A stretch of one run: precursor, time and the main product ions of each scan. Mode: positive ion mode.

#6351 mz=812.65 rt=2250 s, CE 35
755.50/1.00; 796.47/0.69; 631.53/0.65; 714.37/0.61; 539.53/0.56; 645.06/0.52; 770.50/0.40; 754.88/0.39;
756.69/0.38; 537.25/0.36; 771.28/0.35; 778.40/0.33; 673.53/0.31; 643.84/0.30; 520.77/0.26; 540.46/0.26;
638.39/0.24; 518.29/0.23; 522.47/0.22; 521.74/0.19; 702.75/0.18; 541.79/0.17

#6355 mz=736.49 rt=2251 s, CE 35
595.47/1.00

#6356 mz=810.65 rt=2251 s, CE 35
753.42/1.00; 714.50/0.75; 769.29/0.65; 520.54/0.50; 754.51/0.47; 794.36/0.37; 768.51/0.25; 628.75/0.24;
535.30/0.20; 519.33/0.20; 696.66/0.19; 537.60/0.18; 565.76/0.17; 629.59/0.16; 489.85/0.15; 671.50/0.14;
639.25/0.13; 536.54/0.13; 682.21/0.12; 776.85/0.12; 642.44/0.12; 510.59/0.11

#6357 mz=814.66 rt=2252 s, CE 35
755.56/1.00; 796.18/0.77; 756.55/0.39; 673.31/0.29; 769.10/0.26; 770.56/0.25; 518.61/0.24; 539.53/0.24;
484.38/0.23; 737.37/0.22; 714.67/0.21; 520.38/0.21; 780.84/0.19; 716.71/0.19; 734.14/0.17; 631.65/0.17;
521.42/0.16; 378.28/0.15; 769.81/0.15; 628.63/0.13; 530.44/0.13; 537.38/0.12

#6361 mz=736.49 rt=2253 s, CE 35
595.48/1.00

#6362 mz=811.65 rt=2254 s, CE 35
754.54/1.00; 768.54/0.92; 520.55/0.85; 795.60/0.83; 522.39/0.66; 755.56/0.61; 715.45/0.57; 752.21/0.53;
769.50/0.52; 748.66/0.50; 631.06/0.50; 536.69/0.50; 495.49/0.48; 672.48/0.47; 519.36/0.43; 753.84/0.42;
587.66/0.42; 533.39/0.41; 671.17/0.39; 475.62/0.38; 770.53/0.38; 361.56/0.36

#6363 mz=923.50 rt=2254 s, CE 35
423.40/1.00; 725.15/0.91; 581.33/0.88; 566.93/0.63; 405.45/0.32; 743.01/0.29; 599.37/0.20; 837.58/0.16;
585.03/0.12; 905.43/0.10; 838.66/0.06; 377.25/0.05; 441.28/0.05; 549.32/0.05; 908.22/0.04; 863.65/0.04;
895.07/0.04; 904.38/0.04; 365.48/0.04; 775.46/0.04; 725.77/0.03; 879.37/0.03

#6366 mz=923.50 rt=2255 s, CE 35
423.34/1.00; 725.14/0.83; 581.44/0.80; 566.99/0.68; 405.45/0.29; 743.13/0.21; 599.24/0.16; 441.34/0.11;
549.18/0.10; 760.67/0.10; 837.49/0.08; 585.11/0.08; 838.53/0.04; 904.32/0.03; 891.59/0.03; 644.45/0.03;
827.95/0.02; 905.43/0.02; 626.83/0.02; 868.66/0.02; 887.47/0.02; 613.54/0.02

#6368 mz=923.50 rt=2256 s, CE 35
423.35/1.00; 725.09/0.84; 581.35/0.79; 567.04/0.67; 726.17/0.67; 582.47/0.66; 568.15/0.39; 424.38/0.33;
405.30/0.28; 743.50/0.23; 742.68/0.22; 838.40/0.20; 406.44/0.20; 548.97/0.20; 905.84/0.13; 599.22/0.10;
744.34/0.10; 839.63/0.09; 584.74/0.08; 646.36/0.08; 600.20/0.07; 760.95/0.07

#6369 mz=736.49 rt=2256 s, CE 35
595.47/1.00

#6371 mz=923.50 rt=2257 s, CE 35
725.11/1.00; 423.35/0.76; 581.39/0.67; 567.00/0.58; 743.15/0.29; 405.35/0.15; 599.35/0.13; 549.18/0.09;
742.38/0.08; 585.07/0.07; 441.38/0.05; 761.09/0.04; 365.37/0.03; 760.45/0.02; 440.64/0.01; 584.39/0.01;
617.39/0.01

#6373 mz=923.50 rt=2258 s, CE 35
423.43/1.00; 725.19/0.96; 581.40/0.66; 566.89/0.58; 743.00/0.35; 582.45/0.21; 405.37/0.21; 599.41/0.21;
424.40/0.19; 726.30/0.18; 584.99/0.11; 568.28/0.08; 744.22/0.08; 839.70/0.07; 441.41/0.07; 567.58/0.07;
365.40/0.05; 759.94/0.05; 549.63/0.04; 838.39/0.04; 600.48/0.04; 617.13/0.04

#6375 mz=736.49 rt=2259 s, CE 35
595.48/1.00

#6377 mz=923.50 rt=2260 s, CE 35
725.12/1.00; 423.43/0.82; 581.36/0.65; 566.97/0.60; 743.10/0.28; 405.52/0.18; 599.31/0.17; 549.17/0.09;
724.42/0.06; 742.31/0.06; 441.26/0.05; 585.23/0.05; 365.40/0.05; 761.19/0.05; 584.60/0.03; 726.09/0.02;
582.46/0.02; 760.51/0.01; 395.40/0.01; 404.86/0.01; 617.10/0.01; 508.99/0.01

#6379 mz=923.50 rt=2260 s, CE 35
423.33/1.00; 725.11/0.89; 581.37/0.70; 566.95/0.57; 424.44/0.31; 726.13/0.29; 582.43/0.25; 743.09/0.20;
405.35/0.15; 567.93/0.15; 599.32/0.12; 744.14/0.10; 584.95/0.09; 838.71/0.09; 549.95/0.05; 548.83/0.05;
406.59/0.04; 441.11/0.04; 600.42/0.04; 847.66/0.04; 645.97/0.03; 551.42/0.03

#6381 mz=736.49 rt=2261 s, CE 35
595.46/1.00

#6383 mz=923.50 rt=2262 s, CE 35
725.18/1.00; 423.32/0.91; 581.30/0.71; 567.02/0.59; 743.22/0.29; 405.41/0.22; 599.33/0.19; 724.56/0.16;
584.98/0.11; 549.25/0.09; 742.60/0.07; 441.21/0.07; 566.21/0.05; 365.43/0.04; 761.10/0.03; 760.42/0.02;
617.20/0.01

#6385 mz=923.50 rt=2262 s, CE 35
725.13/1.00; 423.42/0.76; 581.35/0.56; 566.95/0.46; 743.00/0.30; 599.18/0.16; 726.19/0.16; 582.34/0.15;
441.11/0.13; 405.37/0.13; 424.42/0.12; 568.07/0.10; 549.02/0.07; 761.08/0.07; 838.53/0.07; 584.81/0.07;
744.07/0.04; 839.62/0.03; 617.38/0.03; 406.33/0.03; 365.30/0.02; 777.28/0.02

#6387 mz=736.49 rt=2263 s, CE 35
595.47/1.00

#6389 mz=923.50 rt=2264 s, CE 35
725.13/1.00; 423.36/0.84; 581.33/0.66; 567.03/0.54; 743.22/0.22; 405.36/0.21; 599.31/0.12; 566.32/0.09;
549.19/0.08; 585.06/0.08; 742.43/0.07; 760.83/0.05; 441.25/0.04; 365.44/0.04; 509.24/0.01; 905.46/0.01;
904.45/0.01; 295.39/0.01

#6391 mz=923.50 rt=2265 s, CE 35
725.06/1.00; 423.43/0.87; 581.36/0.59; 566.96/0.58; 424.54/0.24; 405.41/0.24; 743.08/0.22; 582.47/0.19;
726.34/0.19; 568.01/0.17; 599.20/0.14; 838.48/0.12; 422.82/0.11; 549.11/0.11; 744.05/0.08; 585.13/0.07;
839.65/0.07; 742.25/0.06; 406.37/0.06; 905.78/0.04; 760.95/0.04; 892.40/0.04

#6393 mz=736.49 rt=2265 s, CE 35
595.51/1.00

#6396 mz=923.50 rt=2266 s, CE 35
725.08/1.00; 423.40/0.93; 581.42/0.82; 567.10/0.67; 405.46/0.30; 743.00/0.24; 599.49/0.20; 580.78/0.12;
566.31/0.11; 441.44/0.11; 585.11/0.11; 548.90/0.07; 905.31/0.07; 761.19/0.06; 365.39/0.06; 837.69/0.05;
880.50/0.04; 906.43/0.04; 838.65/0.03; 363.52/0.03; 563.26/0.03; 904.37/0.03

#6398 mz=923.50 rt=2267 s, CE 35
423.34/1.00; 725.16/0.99; 581.34/0.85; 567.05/0.70; 726.14/0.66; 424.42/0.46; 582.42/0.32; 568.13/0.30;
599.74/0.24; 838.69/0.24; 405.37/0.22; 839.59/0.19; 549.02/0.19; 742.76/0.16; 744.21/0.14; 406.39/0.11;
584.77/0.10; 906.49/0.09; 743.52/0.09; 441.47/0.09; 585.39/0.08; 365.52/0.06

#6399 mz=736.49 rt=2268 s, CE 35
595.53/1.00

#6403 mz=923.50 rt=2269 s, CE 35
423.43/1.00; 725.23/0.66; 581.27/0.63; 566.88/0.31; 405.32/0.21; 837.76/0.14; 599.33/0.14; 743.08/0.13;
838.65/0.07; 584.95/0.07; 441.37/0.06; 365.38/0.05; 887.27/0.04; 549.35/0.04; 876.65/0.04; 567.61/0.03;
509.15/0.03; 905.54/0.03; 877.47/0.03; 645.71/0.02; 631.44/0.02; 675.56/0.02

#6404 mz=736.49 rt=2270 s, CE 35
595.50/1.00

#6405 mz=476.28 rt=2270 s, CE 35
335.34/1.00; 458.20/0.05

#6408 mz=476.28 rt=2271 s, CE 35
335.28/1.00; 458.25/0.04

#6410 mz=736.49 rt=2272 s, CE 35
595.48/1.00

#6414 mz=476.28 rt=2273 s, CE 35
335.30/1.00; 458.19/0.05

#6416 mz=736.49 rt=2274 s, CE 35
595.39/1.00

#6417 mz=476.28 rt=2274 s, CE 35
336.38/1.00; 335.29/0.24; 459.38/0.05; 458.65/0.01

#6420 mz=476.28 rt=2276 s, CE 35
335.34/1.00; 458.29/0.05

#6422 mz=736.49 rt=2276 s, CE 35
595.46/1.00

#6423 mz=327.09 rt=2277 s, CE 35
297.14/1.00; 269.21/0.43; 309.23/0.21; 312.21/0.20; 271.19/0.17; 298.21/0.14; 241.18/0.08; 311.29/0.08;
283.19/0.06; 281.39/0.05; 299.25/0.05; 327.30/0.05; 282.22/0.05; 270.22/0.05; 308.40/0.05; 268.30/0.03;
272.25/0.03; 253.19/0.02; 284.07/0.02; 254.20/0.02; 313.32/0.02; 266.19/0.02

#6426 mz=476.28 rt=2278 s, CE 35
335.31/1.00; 458.17/0.05

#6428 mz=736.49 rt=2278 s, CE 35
595.45/1.00

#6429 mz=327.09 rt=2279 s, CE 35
297.16/1.00; 269.17/0.39; 309.28/0.23; 312.15/0.23; 271.24/0.16; 298.18/0.13; 311.35/0.09; 241.15/0.08;
299.17/0.07; 283.16/0.07; 282.17/0.05; 308.40/0.04; 281.16/0.04; 270.20/0.04; 313.25/0.04; 268.28/0.04;
327.30/0.03; 249.23/0.03; 253.16/0.03; 284.25/0.03; 225.22/0.02; 213.15/0.02

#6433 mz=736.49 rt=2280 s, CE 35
595.49/1.00

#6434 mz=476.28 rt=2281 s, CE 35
335.31/1.00; 458.27/0.06; 429.37/0.01; 457.32/0.01; 459.19/0.01

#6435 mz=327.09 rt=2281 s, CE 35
297.18/1.00; 269.19/0.37; 309.26/0.26; 312.19/0.22; 271.15/0.16; 298.24/0.12; 311.33/0.08; 308.36/0.07;
241.18/0.06; 299.28/0.06; 283.12/0.05; 282.16/0.05; 281.28/0.04; 268.20/0.04; 327.39/0.03; 284.15/0.03;
270.16/0.03; 253.07/0.03; 213.08/0.03; 249.29/0.03; 254.30/0.02; 240.50/0.02

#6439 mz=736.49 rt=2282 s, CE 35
595.50/1.00

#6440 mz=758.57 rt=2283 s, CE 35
716.45/1.00; 618.59/0.50; 717.55/0.40; 502.69/0.26; 617.30/0.20; 503.63/0.20; 504.53/0.19; 478.48/0.19;
496.35/0.18; 715.65/0.17; 742.77/0.16; 479.33/0.13; 742.06/0.13; 497.41/0.11; 612.27/0.10; 700.32/0.10;
725.49/0.09; 588.53/0.09; 522.38/0.09; 573.55/0.08; 636.64/0.07; 668.34/0.07

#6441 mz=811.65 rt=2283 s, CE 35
754.22/1.00; 795.39/0.77; 755.16/0.74; 770.54/0.68; 521.42/0.41; 774.66/0.35; 767.27/0.35; 627.37/0.34;
669.59/0.34; 753.50/0.33; 644.29/0.31; 518.88/0.31; 663.95/0.29; 583.79/0.29; 541.43/0.28; 517.34/0.26;
533.63/0.26; 782.24/0.25; 652.71/0.25; 465.05/0.24; 519.56/0.24; 796.34/0.23

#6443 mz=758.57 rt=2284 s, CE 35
715.40/1.00; 617.50/0.64; 716.45/0.46; 740.50/0.44; 615.61/0.44; 616.48/0.33; 502.49/0.31; 738.38/0.30;
496.33/0.29; 659.74/0.24; 741.59/0.22; 618.49/0.21; 712.40/0.21; 599.72/0.20; 421.28/0.18; 739.29/0.18;
669.24/0.14; 711.50/0.14; 478.84/0.13; 341.29/0.13; 461.49/0.12; 443.25/0.11

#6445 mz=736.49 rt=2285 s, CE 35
595.46/1.00

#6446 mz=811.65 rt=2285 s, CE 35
795.52/1.00; 754.77/0.96; 728.62/0.86; 770.55/0.77; 755.52/0.65; 538.78/0.58; 660.46/0.50; 753.99/0.43;
535.36/0.43; 641.43/0.39; 441.36/0.39; 519.57/0.38; 521.51/0.38; 533.56/0.37; 565.45/0.37; 783.96/0.34;
769.48/0.30; 736.78/0.28; 475.56/0.27; 505.52/0.27; 507.55/0.27; 522.63/0.26

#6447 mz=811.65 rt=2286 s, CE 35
671.44/1.00; 754.42/0.98; 753.46/0.88; 794.55/0.57; 594.77/0.54; 714.47/0.44; 520.58/0.43; 626.48/0.39;
724.28/0.37; 768.59/0.36; 536.51/0.36; 303.94/0.33; 769.38/0.32; 681.54/0.32; 521.37/0.32; 507.75/0.30;
752.75/0.30; 535.40/0.28; 678.41/0.28; 503.23/0.27; 519.44/0.25; 537.49/0.24

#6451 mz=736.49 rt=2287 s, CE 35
595.45/1.00

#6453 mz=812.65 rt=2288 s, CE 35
755.47/1.00; 796.38/0.74; 769.32/0.45; 770.46/0.42; 782.36/0.37; 539.68/0.32; 521.28/0.30; 797.43/0.27;
522.52/0.26; 569.63/0.24; 673.56/0.24; 523.44/0.22; 714.53/0.21; 456.94/0.17; 454.15/0.17; 805.90/0.14;
374.43/0.12; 491.07/0.12; 708.72/0.12; 558.56/0.12; 771.54/0.12; 631.77/0.12

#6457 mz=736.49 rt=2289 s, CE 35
595.46/1.00

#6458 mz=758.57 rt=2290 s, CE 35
716.42/1.00; 717.35/0.31; 618.52/0.28; 478.50/0.18; 504.73/0.16; 619.62/0.15; 741.56/0.13; 742.51/0.13;
503.70/0.12; 617.12/0.09; 715.43/0.09; 587.66/0.09; 497.36/0.08; 496.33/0.07; 502.66/0.07; 479.47/0.07;
647.80/0.05; 439.39/0.05; 576.71/0.05; 714.06/0.05; 575.41/0.04; 281.30/0.04

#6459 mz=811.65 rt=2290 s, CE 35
795.44/1.00; 533.30/0.50; 754.35/0.48; 768.72/0.44; 521.46/0.43; 769.61/0.40; 755.47/0.37; 767.75/0.35;
796.65/0.33; 781.43/0.32; 538.37/0.30; 519.27/0.24; 520.63/0.24; 753.50/0.23; 629.58/0.21; 522.57/0.20;
536.04/0.20; 777.31/0.18; 790.47/0.17; 671.75/0.16; 355.35/0.15; 518.42/0.15

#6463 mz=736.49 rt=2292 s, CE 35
595.52/1.00

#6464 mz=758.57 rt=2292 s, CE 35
716.37/1.00; 717.53/0.57; 618.61/0.49; 742.59/0.34; 503.57/0.33; 496.41/0.29; 504.61/0.28; 497.37/0.27;
619.61/0.23; 479.65/0.13; 617.58/0.12; 719.17/0.11; 662.65/0.10; 483.17/0.09; 678.30/0.09; 647.84/0.09;
595.91/0.09; 533.43/0.09; 740.61/0.09; 616.70/0.08; 298.74/0.08; 478.48/0.08

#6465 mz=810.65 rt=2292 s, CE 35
753.60/1.00; 794.42/0.57; 519.34/0.44; 754.57/0.42; 724.28/0.37; 671.51/0.33; 766.66/0.32; 517.33/0.24;
465.43/0.22; 627.38/0.21; 655.89/0.20; 556.21/0.19; 539.48/0.19; 788.80/0.19; 521.34/0.18; 518.42/0.18;
458.33/0.16; 387.94/0.15; 520.47/0.15; 751.69/0.14; 504.22/0.14; 681.12/0.13

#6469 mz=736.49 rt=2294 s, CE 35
595.48/1.00

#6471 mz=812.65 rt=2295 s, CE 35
755.41/1.00; 796.47/0.55; 520.40/0.35; 756.49/0.26; 754.66/0.26; 519.54/0.22; 400.64/0.21; 771.58/0.20;
627.51/0.18; 716.62/0.18; 473.45/0.14; 643.72/0.14; 752.67/0.13; 728.78/0.13; 529.62/0.13; 475.49/0.12;
540.56/0.12; 392.87/0.11; 521.56/0.11; 730.43/0.10; 782.29/0.10; 778.72/0.10

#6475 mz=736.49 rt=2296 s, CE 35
595.48/1.00

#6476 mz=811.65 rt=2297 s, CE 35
795.36/1.00; 755.54/0.49; 767.71/0.42; 521.53/0.42; 754.39/0.42; 769.29/0.40; 683.61/0.32; 672.46/0.28;
630.54/0.26; 535.50/0.24; 522.53/0.23; 520.61/0.23; 765.50/0.22; 537.70/0.21; 671.51/0.20; 513.64/0.19;
519.52/0.19; 540.28/0.18; 355.34/0.18; 651.27/0.18; 784.54/0.17; 652.01/0.16

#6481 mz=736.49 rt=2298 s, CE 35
595.46/1.00

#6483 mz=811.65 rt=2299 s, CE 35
795.35/1.00; 754.89/0.65; 630.50/0.63; 620.04/0.43; 520.56/0.43; 754.12/0.35; 581.24/0.32; 521.63/0.30;
672.46/0.29; 651.44/0.29; 766.66/0.25; 666.52/0.25; 475.05/0.23; 750.22/0.22; 318.29/0.20; 516.62/0.20;
541.06/0.19; 456.48/0.19; 670.89/0.18; 329.76/0.17; 797.26/0.17; 293.11/0.17

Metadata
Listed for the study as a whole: Medicago truncatula, blank sample
Instrument: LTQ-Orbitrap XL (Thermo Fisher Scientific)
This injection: organism: Medicago truncatula; treatment: 34S-labeled; cultivar: Jemalong A17; tissue: shoot
Title: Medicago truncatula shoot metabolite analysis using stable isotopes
